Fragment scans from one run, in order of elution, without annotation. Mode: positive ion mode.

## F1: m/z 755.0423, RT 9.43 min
753.5018=288
752.5219=300
751.5201=369
738.5089=210
737.5033=466
679.4618=457
622.4251=309
621.4167=625
563.3794=741
506.3366=205
505.3352=774
448.3021=268
447.2946=688
389.2523=1000
331.2122=264
244.1685=221
233.1775=472
186.1243=468
175.1326=636
157.1055=382
117.0912=607
115.0760=237

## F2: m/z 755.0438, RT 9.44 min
753.4927=495
752.5164=331
751.5204=413
737.5032=417
679.4639=712
622.4240=265
621.4205=689
563.3763=1000
506.3358=309
505.3369=807
457.3132=270
447.2957=980
389.2492=792
331.2116=312
313.1998=406
233.1748=380
186.1238=521
175.1332=771
157.1216=252
157.1042=396
117.0909=849
115.0751=273

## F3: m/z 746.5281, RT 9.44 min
744.8433=105
744.5050=118
744.1793=69
743.4930=157
742.9923=57
737.4990=103
726.8463=86
726.5054=312
726.1690=643
725.8347=1000
725.5000=947
679.4566=97
621.4260=125
564.3770=53
563.3785=156
505.3369=180
447.2945=173
389.2528=166
233.1744=89
175.1334=114
157.1213=61
117.0918=148

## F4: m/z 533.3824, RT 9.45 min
533.3826=1000
531.8768=7
531.3865=161
158.9648=10
90.9759=9

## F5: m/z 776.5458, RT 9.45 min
774.9997=289
774.5009=394
773.5725=369
737.5024=359
679.4610=440
622.4227=238
621.4206=564
563.3758=537
505.3362=702
448.2963=209
447.2947=1000
389.2509=693
337.1064=354
331.2087=340
313.1993=322
233.1749=428
215.1456=267
186.1243=570
175.1334=544
157.1045=584
117.0918=814
115.0752=410

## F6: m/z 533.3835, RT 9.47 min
533.3828=1000
531.3896=201
530.3745=11
513.0135=7
512.6722=6
300.8889=6
275.1248=6
249.1093=15
158.9652=6

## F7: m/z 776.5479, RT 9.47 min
774.5825=276
774.5032=340
773.5706=575
773.5092=324
737.4996=356
679.4625=563
621.4197=575
563.3736=570
505.3371=901
448.2989=272
447.2935=907
389.2522=861
387.2332=287
337.1060=336
331.2113=288
233.1755=496
186.1234=575
175.1340=538
157.1058=583
117.0910=1000
115.0760=491
99.0810=354

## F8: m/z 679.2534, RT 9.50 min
677.4681=138
367.1438=27
366.1392=200
365.1370=1000
338.1115=116
337.1056=552

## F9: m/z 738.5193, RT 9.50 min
738.5179=285
736.9923=91
736.5342=1000
735.9917=536
735.4928=735
679.4602=156
621.4184=163
563.3754=134
505.3379=172
496.8357=82
496.3271=102
467.3102=171
447.2918=167
438.2912=136
409.2685=155
389.2502=151
380.2453=96
313.1972=85
233.1759=95
186.1246=77
175.1338=130
117.0912=91

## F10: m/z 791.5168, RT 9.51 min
791.5120=41
789.5613=136
789.0467=29
788.5437=152
788.4756=32
788.0430=256
787.5439=147
765.5093=25
759.5193=45
759.0332=152
758.5251=474
758.0229=894
757.5215=1000
757.0134=331
756.5131=402
755.4812=24
736.5331=34
725.8293=30
477.3578=24
365.1358=40
337.1046=70
260.2403=27

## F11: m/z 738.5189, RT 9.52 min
738.5142=197
736.5330=1000
735.9954=278
735.4910=503
735.1702=87
680.4636=89
679.4639=227
621.4158=173
563.3771=118
554.3721=130
505.3353=197
496.3351=165
467.3117=171
447.2894=129
438.2891=132
409.2691=158
389.2542=213
380.7500=89
380.2457=104
186.1250=110
175.1321=169
117.0896=147

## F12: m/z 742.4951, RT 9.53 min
742.4979=1000
740.5804=57
740.5093=24
739.5672=83
738.5055=20
737.4973=21
726.1705=23
725.8336=53
725.4965=62
680.4595=19
679.4592=25
621.4182=25
563.3769=20
505.3338=25
496.8362=17
447.2949=25
409.7685=24
409.2654=19
389.2516=34
186.1239=17
175.1311=17
117.0915=27

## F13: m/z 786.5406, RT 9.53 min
786.5414=1000
785.0045=8
784.5992=25
784.5236=8
783.5980=41
758.0194=15
757.5223=33
757.0182=19
756.5148=19
621.4168=10
563.3845=12
506.3413=6
505.3337=8
447.2936=8
389.2516=6
365.1351=21
337.1063=8
260.2366=14
186.1258=11
175.1344=7
157.1041=7
117.0910=7

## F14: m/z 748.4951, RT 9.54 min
748.4996=31
746.5344=37
746.4972=38
745.5272=124
745.1754=92
744.8445=58
727.1711=79
726.8387=204
726.5020=430
726.1686=680
726.0030=28
725.8348=1000
725.5019=909
725.4050=30
679.5986=32
678.6077=36
505.3331=25
447.2927=29
337.1077=33
233.1728=28
117.0915=39
115.0746=28

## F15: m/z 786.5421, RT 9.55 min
786.5424=1000
784.5939=15
783.5915=25
758.0256=6
757.5253=11
757.0161=6
756.5128=10
621.4135=7
563.3773=7
505.3313=6
447.2973=7
389.2491=7
365.1352=15
337.1056=12
175.1329=8
117.0921=9

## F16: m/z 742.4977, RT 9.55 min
742.4976=1000
740.5715=51
740.5037=23
739.5611=55
738.5133=26
737.4980=22
726.1664=18
725.8360=49
725.4977=101
719.9951=20
719.4948=21
679.4612=25
678.6026=20
563.3748=15
554.8760=14
506.3352=16
467.8116=17
467.3179=17
447.2898=20
438.2849=17
389.2534=21
157.1237=16

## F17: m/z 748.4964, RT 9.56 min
746.5380=42
746.4884=35
745.8503=32
745.5235=97
745.4484=24
745.1813=87
744.8384=79
737.5126=20
727.1689=62
726.8377=132
726.5007=343
726.1674=704
726.0878=32
725.8354=1000
725.6777=21
725.4992=805
679.6057=21
679.4659=21
678.6025=56
337.1078=27
226.9520=39

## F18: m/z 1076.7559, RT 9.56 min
1076.7499=1000
1074.7731=22
911.6145=23
853.5943=24
738.5191=21
447.2947=24
177.1203=21
175.1380=21
157.1237=29

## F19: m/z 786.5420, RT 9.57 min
786.5425=1000
784.5991=8
783.5969=10
679.4637=6
621.4188=7
563.3770=6
505.3387=6
447.2939=10
389.2512=7
365.1371=7
175.1343=6
117.0909=6

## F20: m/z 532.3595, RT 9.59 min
532.3593=1000
530.3845=59
530.0180=43
529.3686=62
505.3427=40
184.8885=46
158.9635=49

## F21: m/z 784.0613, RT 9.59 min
781.5775=402
737.5014=571
726.1683=333
725.8338=460
725.4969=414
679.4615=711
621.4209=910
563.3781=751
505.3339=858
447.2926=1000
389.2523=854
365.1373=719
337.1059=356
331.2090=471
313.2048=276
233.1748=515
215.1459=383
186.1250=785
175.1335=586
157.1210=435
157.1040=372
117.0910=531

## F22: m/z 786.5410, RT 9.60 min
786.5419=1000
783.5963=6
679.4600=5
621.4204=6
563.3760=6
505.3346=7
447.2945=8
389.2515=6
117.0910=7

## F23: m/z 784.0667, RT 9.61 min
781.5735=270
737.5001=439
726.1700=310
725.8339=273
679.4614=685
621.4166=745
564.3792=302
563.3774=697
506.3397=263
505.3339=1000
447.2938=974
389.2511=772
365.1354=412
313.1965=250
233.1756=377
215.1448=285
186.1247=442
175.1329=607
157.1236=393
157.1038=350
117.0912=702
99.0803=272

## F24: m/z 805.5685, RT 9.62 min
795.5435=305
737.4999=339
679.4584=426
621.4172=635
564.3791=253
563.3762=633
506.3415=272
505.3371=783
447.2953=1000
389.2530=876
331.2082=366
313.1978=247
244.1676=250
233.1751=328
215.1467=308
186.1257=582
175.1329=826
157.1202=269
157.1043=404
117.0908=896
115.0755=361
99.0797=253

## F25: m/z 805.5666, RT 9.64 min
803.5846=243
803.5409=228
795.5425=348
737.5017=455
679.4651=510
621.4199=643
563.3779=721
506.3398=222
505.3340=767
448.2921=231
447.2942=1000
389.2520=934
371.2433=228
331.2086=322
313.1970=281
233.1754=392
215.1464=383
186.1243=684
175.1333=756
157.1035=664
117.0917=938
115.0761=287

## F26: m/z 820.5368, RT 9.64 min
788.5516=35
788.0488=181
787.5452=479
787.0438=850
786.5420=1000
786.0391=73
785.5323=74

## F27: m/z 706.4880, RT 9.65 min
706.4869=690
704.4835=113
703.9586=54
703.8992=54
703.4883=217
703.3972=68
644.0150=76
480.8250=34
413.2846=32
391.8607=32
367.1454=31
366.1425=229
365.1367=1000
337.1041=91
226.9505=264
158.9639=100
90.9772=49

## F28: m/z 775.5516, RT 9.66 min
773.5721=273
773.5225=217
773.0280=435
772.5182=995
772.0207=1000
771.5162=352
737.5057=224
726.5001=181
726.1706=136
679.4586=296
621.4152=303
563.3784=429
505.3366=378
448.2993=139
447.2935=301
389.2477=344
331.2111=164
186.1266=163
175.1333=217
157.1227=177
117.0900=309
115.0758=264

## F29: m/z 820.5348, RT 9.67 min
817.5681=21
817.0623=22
816.5607=23
788.5499=45
788.0447=176
787.5436=465
787.0444=841
786.5416=1000
786.0358=114
785.5311=140

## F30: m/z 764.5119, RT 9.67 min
764.5104=1000
762.8376=24
762.5762=55
762.5192=45
762.0249=30
761.5518=74
761.4655=30
745.5111=34
745.1839=65
744.5181=23
744.1740=25
727.4826=30
726.8366=40
726.1658=29
725.8331=34
725.5016=37
337.1038=100
226.9522=97
216.9219=54

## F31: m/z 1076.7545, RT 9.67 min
1076.7518=1000
1074.7860=19
1027.7238=19
737.5042=23
621.4179=32
564.3837=19
505.3401=27
233.1815=19
99.0771=28

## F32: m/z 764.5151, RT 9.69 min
764.5121=1000
763.0015=39
762.6139=54
762.5240=67
761.9886=39
761.5605=84
761.5022=58
745.5378=59
745.1877=66
744.8467=141
725.8353=63
725.4974=62
719.5092=40
678.6024=35
655.4500=36
447.2905=38
421.2494=44
365.1303=42
337.1053=148
226.9524=117
216.9242=88
158.9614=38

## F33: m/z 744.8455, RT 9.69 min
744.8428=361
743.1282=22
742.5949=121
742.4980=59
742.4492=32
741.5839=192
727.1732=32
726.8336=104
726.5030=264
726.1679=701
725.8345=1000
725.6763=24
725.4991=936
679.6031=53
678.6055=94
158.9641=21

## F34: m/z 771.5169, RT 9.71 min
771.5192=1000
769.9295=23
769.8543=18
769.5281=73
769.4293=51
769.1902=48
768.8525=25
768.5189=18
749.0209=16
748.5098=16
745.5151=14
726.5004=35
726.1664=30
725.8367=90
725.4976=99
621.4171=15
563.3788=15
505.3345=15
447.2928=17
337.1043=18
226.9513=91
158.9644=18

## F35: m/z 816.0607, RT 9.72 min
816.0654=1000
814.5436=45
814.4644=18
813.9599=38
813.5616=28
813.4591=51
812.5133=10
788.0457=26
787.5425=83
787.0421=249
786.5414=364
786.0361=76
785.5323=74
725.8333=10
679.4589=14
678.6017=28
621.4138=13
563.3823=13
447.3006=9
389.2538=11
233.1749=10
226.9538=22

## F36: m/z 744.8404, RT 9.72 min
744.8430=490
742.9977=38
742.5928=123
742.4944=51
741.5869=216
741.5099=26
726.8367=103
726.5016=294
726.1675=547
725.8343=1000
725.4984=942
679.6084=36
678.5959=57
265.9608=28
226.9520=34

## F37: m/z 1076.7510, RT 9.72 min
1076.7521=1000
853.5928=28

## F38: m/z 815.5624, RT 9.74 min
815.5627=1000
814.0456=6
813.9628=16
813.5547=10
813.4564=20
812.5093=6
787.0436=19
786.5421=45
786.0373=8
785.5364=11
679.4498=7
678.6005=12
634.5754=8
621.4191=7
563.3785=7
505.3859=7
505.3365=7
447.2966=7
389.2492=8
186.1255=8
175.1341=8
117.0913=7

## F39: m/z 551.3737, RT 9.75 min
551.3719=1000
549.4038=117
549.3444=48
548.3969=127

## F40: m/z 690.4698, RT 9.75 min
690.4728=1000
688.5395=53
688.4717=53
687.5359=120
687.4675=86
226.9512=103
218.9227=37
216.9170=26

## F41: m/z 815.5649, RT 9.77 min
815.5630=1000
813.4612=6
737.5037=5
679.4666=5
621.4224=7
563.3780=6
505.3346=8
447.2928=8
389.2534=8
175.1334=5
117.0912=6

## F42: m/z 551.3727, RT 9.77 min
551.3730=1000
549.4001=45
549.3356=16
548.3642=25
505.3348=16
337.1068=19
240.9187=24
216.9255=21
207.1129=17
158.9641=17

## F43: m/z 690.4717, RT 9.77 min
690.4731=1000
688.5471=63
688.4838=44
688.4211=22
687.5394=98
687.4800=43
669.4566=21
226.9513=153
216.9231=48
158.9646=35

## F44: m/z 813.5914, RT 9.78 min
795.5429=392
737.5024=564
680.4666=233
679.4565=498
678.6023=361
621.4197=506
564.3774=235
563.3752=734
506.3434=244
505.3386=914
448.2986=248
447.2943=881
389.2526=381
337.1055=1000
291.2152=248
233.1761=341
215.1440=246
186.1239=401
175.1322=506
157.1059=282
117.0908=633
115.0747=249

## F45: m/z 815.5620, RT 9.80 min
815.5622=1000
679.4611=6
621.4196=7
563.3790=8
505.3349=6
447.2905=7
389.2520=5
337.1046=7
117.0911=6

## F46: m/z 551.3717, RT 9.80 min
551.3716=1000
549.4117=7
549.3721=8
415.3210=6
389.2501=11
331.2101=8
240.9167=9
158.9641=8
115.0743=6

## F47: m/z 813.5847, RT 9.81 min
796.5490=252
795.5413=646
738.5042=382
737.4997=589
680.4617=325
679.4608=812
622.4159=323
621.4165=902
564.3762=281
563.3769=763
506.3384=358
505.3354=854
447.2940=1000
389.2520=872
337.1055=903
331.2103=363
233.1753=377
215.1470=372
186.1243=580
175.1334=562
157.1034=341
117.0912=556

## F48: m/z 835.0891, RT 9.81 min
795.5419=318
737.5019=383
680.4677=195
679.4583=561
621.4174=693
563.3762=754
506.3375=214
505.3365=771
448.2955=245
447.2938=1000
389.2517=908
331.2094=255
313.1995=277
233.1755=351
215.1447=365
186.1251=629
175.1322=675
157.1207=365
157.1030=468
117.0914=875
115.0741=260
99.0798=194

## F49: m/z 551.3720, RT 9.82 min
551.3720=1000
549.4049=6
548.3730=7
505.3354=6
447.3003=8
438.2871=5
337.1081=6
240.9208=5

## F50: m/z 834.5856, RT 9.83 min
795.5446=365
737.5000=514
680.4664=262
679.4572=591
622.4212=249
621.4177=548
563.3769=665
506.3385=231
505.3324=859
448.2935=238
447.2943=1000
389.2523=675
371.2412=269
331.2081=371
313.1991=231
233.1740=482
215.1471=351
186.1241=667
175.1327=864
157.1039=736
117.0905=865
115.0754=353

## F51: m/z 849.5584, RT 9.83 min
818.0657=23
817.5672=63
817.0676=199
816.5660=490
816.0638=928
815.5624=1000
815.0574=72
814.5512=70

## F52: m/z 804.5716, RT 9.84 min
803.0214=127
802.5502=197
802.0477=285
801.5453=969
801.0391=1000
800.5413=296
796.5657=122
769.9324=221
737.5018=285
679.4578=264
621.4151=289
563.3712=356
505.3357=461
448.2975=166
447.2923=459
389.2516=283
337.1035=129
313.2003=137
226.9512=173
175.1335=256
157.1046=208
117.0898=185

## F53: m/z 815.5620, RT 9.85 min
815.5621=1000
563.3768=5
505.3336=6
447.2941=6
389.2516=5

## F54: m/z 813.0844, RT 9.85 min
795.5464=553
738.5020=276
737.5002=628
679.4588=799
622.4203=259
621.4194=821
564.3771=416
563.3768=945
505.3350=860
448.3002=253
447.2927=1000
389.2514=714
337.1046=250
233.1763=291
215.1459=290
186.1244=486
175.1338=552
157.1207=330
157.1038=381
117.0908=641
115.0752=303
99.0814=281

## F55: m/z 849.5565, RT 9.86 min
817.5721=49
817.0674=205
816.5661=514
816.0636=928
815.5624=1000
815.0579=84
814.5557=90
337.1088=23

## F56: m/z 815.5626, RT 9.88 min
815.5625=1000
679.4595=5
621.4174=6
563.3763=6
505.3346=6
447.2932=6

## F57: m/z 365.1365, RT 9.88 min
365.1368=1000
300.8884=24
243.0993=48
226.9514=64
184.8863=32
158.9645=211
90.9765=249

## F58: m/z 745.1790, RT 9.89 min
745.1802=1000
743.5846=29
743.4990=30
742.5868=65
742.5018=19
741.5858=119
741.5153=15
726.8394=68
726.5044=98
726.1694=263
726.0383=13
725.8340=408
725.4995=405
679.6083=34
679.4551=17
678.5994=60
554.3721=27
467.3110=17
438.2889=13
409.7701=17
365.1324=26
226.9514=13

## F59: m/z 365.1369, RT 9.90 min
365.1369=1000
363.2109=26
300.8865=47
243.0993=62
226.9539=116
158.9632=190
105.0364=47
90.9766=372

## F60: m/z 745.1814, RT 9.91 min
745.1827=1000
743.5849=34
743.5000=35
742.5912=70
741.5878=70
737.5047=12
726.8405=22
726.5011=104
726.1680=254
725.8357=369
725.7007=17
725.4982=368
679.6033=16
678.6013=64
525.3553=24
467.3098=21
438.7924=12
438.2886=15
409.2669=13
226.9521=12
175.1335=13
157.1049=15

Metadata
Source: Homo sapiens
Mass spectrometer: impact
Preparation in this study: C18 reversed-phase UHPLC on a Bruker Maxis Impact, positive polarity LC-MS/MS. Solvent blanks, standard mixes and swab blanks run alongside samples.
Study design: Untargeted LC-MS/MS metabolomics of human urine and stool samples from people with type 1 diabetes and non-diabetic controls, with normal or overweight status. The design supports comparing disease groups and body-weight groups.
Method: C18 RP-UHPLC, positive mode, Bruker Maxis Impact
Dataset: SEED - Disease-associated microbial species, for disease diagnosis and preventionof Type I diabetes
